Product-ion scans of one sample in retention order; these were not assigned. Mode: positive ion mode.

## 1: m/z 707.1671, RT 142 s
Big peaks [over 25%]: 63.9927; 260.8608; 313.3683; 538.4623

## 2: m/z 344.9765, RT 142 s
Big peaks [over 25%]: 90.0743; 261.0309; 268.9786; 285.0114; 344.9749
Mid-size peaks [5 to 25%]: 53.9706; 201.8595

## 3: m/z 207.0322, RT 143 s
Big peaks [over 25%]: 67.5849; 84.3067; 84.7821; 90.7354; 119.7789; 126.7246

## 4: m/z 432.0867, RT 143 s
Big peaks [over 25%]: 91.0579; 362.0285
Mid-size peaks [5 to 25%]: 73.0477; 110.1431; 167.0545; 361.0246; 367.4275

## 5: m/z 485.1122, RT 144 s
Big peaks [over 25%]: 50.8466; 52.5383; 61.3424; 64.7818; 69.2672; 71.7211; 73.4294; 92.1615; 109.2624; 219.0290; 234.1374; 485.1073

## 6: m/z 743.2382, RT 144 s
Big peaks [over 25%]: 59.0613
Mid-size peaks [5 to 25%]: 71.9154; 83.0982; 183.9895; 538.2141

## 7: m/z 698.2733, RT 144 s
Big peaks [over 25%]: 69.0523; 99.9546; 138.9724; 268.7373; 301.1816; 317.1690

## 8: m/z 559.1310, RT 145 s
Big peaks [over 25%]: 127.0948; 457.9807; 556.2667; 559.1294

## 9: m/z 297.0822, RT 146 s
Big peaks [over 25%]: 283.0303
Mid-size peaks [5 to 25%]: 73.0476; 91.0580; 225.0434; 256.2640; 265.0195; 266.9991; 281.0499
Small peaks [up to 5%]: 237.2474

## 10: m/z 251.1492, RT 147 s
Big peaks [over 25%]: 167.0556
Mid-size peaks [5 to 25%]: 135.0806; 149.0446; 209.1022
Small peaks [up to 5%]: 89.9650; 178.2055

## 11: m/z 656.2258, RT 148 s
Big peaks [over 25%]: 52.7121; 66.2043; 66.5386; 72.3938; 91.0577; 121.2471; 165.6793; 177.6918; 206.0838; 243.4252

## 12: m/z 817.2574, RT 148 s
Big peaks [over 25%]: 59.0613
Mid-size peaks [5 to 25%]: 61.9539; 65.9283; 97.9050; 254.8041; 322.1623; 440.0726; 528.1029; 530.9912

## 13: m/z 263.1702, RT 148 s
Big peaks [over 25%]: 119.0192; 137.0294; 161.0659; 179.0763
Mid-size peaks [5 to 25%]: 101.0091; 104.9928; 161.0409; 179.0515
Small peaks [up to 5%]: 114.9902; 189.8339

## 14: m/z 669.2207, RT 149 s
Big peaks [over 25%]: 59.0613

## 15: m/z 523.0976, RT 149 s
Big peaks [over 25%]: 91.0580; 359.0260
Mid-size peaks [5 to 25%]: 52.9472; 56.0187; 57.9087; 73.0476; 167.0555; 301.0616

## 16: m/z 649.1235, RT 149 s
Big peaks [over 25%]: 62.0183; 73.9319; 76.0608; 90.8603; 223.1388; 256.1023; 529.3344; 546.8079

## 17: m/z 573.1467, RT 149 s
Big peaks [over 25%]: 573.1471
Mid-size peaks [5 to 25%]: 56.4728; 66.1174; 112.2934; 150.6014; 184.5645; 261.7016; 423.5036

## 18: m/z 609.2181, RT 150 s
Big peaks [over 25%]: 59.0613

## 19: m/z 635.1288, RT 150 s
Big peaks [over 25%]: 91.0581; 239.8524; 547.0084; 635.1335
Mid-size peaks [5 to 25%]: 140.0055

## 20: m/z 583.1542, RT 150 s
Big peaks [over 25%]: 73.0475; 91.0580
Mid-size peaks [5 to 25%]: 187.0835; 193.1083; 328.7999; 362.3823; 418.9940; 494.7975; 506.5376

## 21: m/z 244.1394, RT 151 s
Big peaks [over 25%]: 119.0193; 137.0296; 142.0350; 160.0456; 161.0659; 179.0763
Mid-size peaks [5 to 25%]: 101.0091; 124.0241
Small peaks [up to 5%]: 184.0838

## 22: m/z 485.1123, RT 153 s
Big peaks [over 25%]: 50.6655; 51.1450; 55.1268; 68.4451; 69.9007; 72.1500; 101.6762; 187.2122; 239.7179; 485.1082

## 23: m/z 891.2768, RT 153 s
Big peaks [over 25%]: 73.0862; 266.8320; 268.1723; 432.8857

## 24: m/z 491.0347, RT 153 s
Big peaks [over 25%]: 91.0580; 388.9965
Mid-size peaks [5 to 25%]: 102.0907; 293.7398; 344.9770; 373.2313

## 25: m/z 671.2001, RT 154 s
Big peaks [over 25%]: 59.0613
Mid-size peaks [5 to 25%]: 91.0584; 183.1499; 205.2506; 240.1006; 291.1447; 349.1668; 523.8431; 541.0208; 551.1310; 574.9258

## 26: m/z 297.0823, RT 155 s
Big peaks [over 25%]: 281.0509; 283.0307
Mid-size peaks [5 to 25%]: 73.0475; 91.0580; 225.0430; 256.2626; 265.0197; 266.9988
Small peaks [up to 5%]: 72.0526; 76.9351; 134.9108

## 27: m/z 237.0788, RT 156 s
Big peaks [over 25%]: 237.0795
Mid-size peaks [5 to 25%]: 69.7868; 150.2138

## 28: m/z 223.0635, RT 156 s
Big peaks [over 25%]: 223.0637
Mid-size peaks [5 to 25%]: 71.3767; 91.0580; 99.4191; 207.0332
Small peaks [up to 5%]: 50.1942; 50.2891; 66.8532; 74.4096; 185.3465; 212.4330

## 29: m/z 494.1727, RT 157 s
Big peaks [over 25%]: 107.8606; 198.9458; 327.7768; 339.1765

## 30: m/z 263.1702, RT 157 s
Big peaks [over 25%]: 119.0191; 137.0295; 161.0659; 179.0764
Mid-size peaks [5 to 25%]: 101.0090; 161.0407; 179.0520; 203.1127
Small peaks [up to 5%]: 104.9924; 133.1483; 193.0724

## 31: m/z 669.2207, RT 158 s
Big peaks [over 25%]: 59.0613
Mid-size peaks [5 to 25%]: 91.0580; 167.0553; 471.7418; 531.5488

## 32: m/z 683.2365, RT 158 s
Big peaks [over 25%]: 59.0613
Mid-size peaks [5 to 25%]: 77.9326; 342.3501; 349.3748; 609.9973

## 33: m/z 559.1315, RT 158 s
Big peaks [over 25%]: 51.2527; 63.5566; 66.1326; 99.5931; 100.5483; 151.9974; 189.4327; 245.5182

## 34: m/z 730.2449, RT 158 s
Big peaks [over 25%]: 99.1300; 244.0103; 394.7075; 418.1777; 458.5009; 513.3714

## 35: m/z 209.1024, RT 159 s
Big peaks [over 25%]: 135.0805; 149.0234; 167.0555
Mid-size peaks [5 to 25%]: 149.0449; 169.0345
Small peaks [up to 5%]: 167.0331

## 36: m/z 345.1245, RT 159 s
Big peaks [over 25%]: 261.0302
Mid-size peaks [5 to 25%]: 66.0864; 104.9929; 197.0628

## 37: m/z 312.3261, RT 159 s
Big peaks [over 25%]: 51.0639; 56.8896; 71.0245; 100.9152; 187.0183; 312.3283

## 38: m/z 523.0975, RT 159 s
Big peaks [over 25%]: 91.0579; 160.9738; 230.7717; 247.0720; 311.1945; 356.6818; 419.1889; 451.9520
Mid-size peaks [5 to 25%]: 52.9607

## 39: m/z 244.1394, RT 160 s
Big peaks [over 25%]: 119.0191; 137.0295; 142.0350; 160.0455; 161.0659; 179.0762
Mid-size peaks [5 to 25%]: 101.0090
Small peaks [up to 5%]: 184.0819

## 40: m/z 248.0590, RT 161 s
Big peaks [over 25%]: 104.9929; 133.9139; 210.7839; 225.0435
Mid-size peaks [5 to 25%]: 52.9372

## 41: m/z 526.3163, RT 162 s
Big peaks [over 25%]: 52.0448; 146.0295; 162.1938; 209.1173; 253.8061; 407.4670

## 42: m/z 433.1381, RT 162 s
Big peaks [over 25%]: 59.0574; 69.0725; 91.0580; 121.0489

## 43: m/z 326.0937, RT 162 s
Big peaks [over 25%]: 261.0302; 269.7692
Mid-size peaks [5 to 25%]: 72.9298; 206.0109

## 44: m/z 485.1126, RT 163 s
Big peaks [over 25%]: 51.6022; 53.5866; 53.7716; 65.5258; 110.6404; 115.3304; 133.5727; 202.3394; 243.9235; 276.7960; 430.6402

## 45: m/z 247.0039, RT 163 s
Big peaks [over 25%]: 57.4590; 99.7895; 104.9928; 108.4620; 124.0871

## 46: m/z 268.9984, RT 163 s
Big peaks [over 25%]: 104.9926
Mid-size peaks [5 to 25%]: 65.4691; 89.4270; 98.4928; 221.0094; 231.1892

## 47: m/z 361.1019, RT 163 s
Big peaks [over 25%]: 51.1732; 54.2004; 238.9897; 263.2103; 277.0084

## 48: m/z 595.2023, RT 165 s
Big peaks [over 25%]: 59.0613; 91.0580; 435.0617; 571.5479
Mid-size peaks [5 to 25%]: 166.1477; 201.8185; 332.0278; 334.7119; 355.2398

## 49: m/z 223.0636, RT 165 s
Big peaks [over 25%]: 223.0634
Mid-size peaks [5 to 25%]: 72.0174; 91.0577; 207.0320; 220.1581
Small peaks [up to 5%]: 55.0768

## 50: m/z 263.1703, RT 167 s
Big peaks [over 25%]: 119.0192; 137.0296; 161.0659; 179.0763
Mid-size peaks [5 to 25%]: 101.0090; 161.0411; 179.0518

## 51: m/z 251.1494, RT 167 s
Big peaks [over 25%]: 135.0807; 167.0553; 209.1025
Mid-size peaks [5 to 25%]: 132.1578; 149.0235; 149.0453

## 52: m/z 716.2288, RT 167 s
Big peaks [over 25%]: 91.0585; 148.9408; 265.8695; 359.0316; 442.7564; 450.1732; 566.1851

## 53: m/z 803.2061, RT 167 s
Big peaks [over 25%]: 59.0613; 114.1198; 191.9177; 472.1850; 524.9736; 649.9418

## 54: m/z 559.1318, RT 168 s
Big peaks [over 25%]: 50.1705; 53.7239; 61.2550; 120.5964; 128.8725; 164.9981; 185.3682; 211.8757

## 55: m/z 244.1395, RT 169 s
Big peaks [over 25%]: 119.0192; 137.0296; 142.0350; 160.0455; 161.0659; 179.0764
Mid-size peaks [5 to 25%]: 101.0091; 161.0410
Small peaks [up to 5%]: 179.0522; 184.0815

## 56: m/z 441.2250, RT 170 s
Big peaks [over 25%]: 141.8842; 194.0366; 362.9892

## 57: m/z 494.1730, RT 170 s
Big peaks [over 25%]: 51.4166; 57.4544; 59.2601; 78.6514; 85.6551; 108.6589; 125.2625; 346.5010

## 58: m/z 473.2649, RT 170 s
Big peaks [over 25%]: 59.0613; 60.9787; 67.0170; 123.9318; 130.8808; 180.8838; 321.1492; 338.3975; 360.8295

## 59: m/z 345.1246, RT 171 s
Big peaks [over 25%]: 261.0305
Mid-size peaks [5 to 25%]: 53.8307; 55.4513; 65.5284; 104.9932; 105.7164; 128.7217; 193.3503; 219.5121

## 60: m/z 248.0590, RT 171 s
Big peaks [over 25%]: 57.0379; 125.0902; 135.9620; 225.0430

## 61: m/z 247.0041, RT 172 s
Big peaks [over 25%]: 63.9617; 79.0462; 104.9927; 122.1646; 124.0872; 165.8718; 205.9864

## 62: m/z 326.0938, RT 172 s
Big peaks [over 25%]: 261.0309
Mid-size peaks [5 to 25%]: 76.0194; 209.7595; 213.0788; 272.1424

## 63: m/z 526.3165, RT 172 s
Big peaks [over 25%]: 51.9938; 57.8986; 82.0614; 209.1158; 307.3468; 403.7560; 432.8684

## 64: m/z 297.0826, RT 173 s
Big peaks [over 25%]: 91.0580; 281.0503; 283.0307
Mid-size peaks [5 to 25%]: 56.9837; 73.0475; 97.9115; 129.9100; 218.1249; 225.0433; 256.2643; 266.9996

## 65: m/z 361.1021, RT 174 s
Big peaks [over 25%]: 241.8527; 258.9982; 277.0083
Mid-size peaks [5 to 25%]: 88.9255

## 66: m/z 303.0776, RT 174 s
Big peaks [over 25%]: 68.6653; 70.6613; 75.5005; 82.4483; 90.2428; 95.8294; 273.4286; 286.8396

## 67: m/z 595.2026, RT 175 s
Big peaks [over 25%]: 59.0613; 60.0840; 85.0257; 91.0580; 167.0563; 186.8945; 235.0735; 252.9150; 330.8662; 350.1884; 463.5456; 469.7935

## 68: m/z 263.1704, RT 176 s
Big peaks [over 25%]: 119.0192; 137.0295; 161.0658; 179.0762
Mid-size peaks [5 to 25%]: 101.0093; 161.0403; 179.0524; 203.1129

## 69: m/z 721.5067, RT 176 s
Big peaks [over 25%]: 59.0612
Mid-size peaks [5 to 25%]: 95.9528; 300.1835; 579.2044

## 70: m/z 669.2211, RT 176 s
Big peaks [over 25%]: 59.0612; 97.5498; 127.2510; 129.6193; 157.3836; 286.7894
Mid-size peaks [5 to 25%]: 128.8637; 129.6707

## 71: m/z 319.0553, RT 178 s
Big peaks [over 25%]: 50.4507; 50.4984; 54.1027; 60.1852; 129.2831; 137.7777; 163.9655; 284.2981

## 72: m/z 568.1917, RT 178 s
Big peaks [over 25%]: 118.9441; 162.1757; 314.2518; 399.8799

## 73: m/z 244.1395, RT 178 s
Big peaks [over 25%]: 119.0192; 137.0295; 142.0349; 160.0454; 161.0658; 179.0764
Mid-size peaks [5 to 25%]: 101.0088; 161.0410
Small peaks [up to 5%]: 184.0820

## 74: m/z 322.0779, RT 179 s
Big peaks [over 25%]: 71.5494; 77.5350; 119.3895; 126.3290; 228.4131; 237.9871; 299.0611
Mid-size peaks [5 to 25%]: 50.8532; 119.3796

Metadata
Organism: Homo sapiens
Acquired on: Thermo Scientific Q Exactive Orbitrap
Clinical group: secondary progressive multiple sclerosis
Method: lipidomics positive mode
Time: 6 months after transplantation
Treatment: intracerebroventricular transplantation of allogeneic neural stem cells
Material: cerebrospinal fluid
This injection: time group: FU6
Data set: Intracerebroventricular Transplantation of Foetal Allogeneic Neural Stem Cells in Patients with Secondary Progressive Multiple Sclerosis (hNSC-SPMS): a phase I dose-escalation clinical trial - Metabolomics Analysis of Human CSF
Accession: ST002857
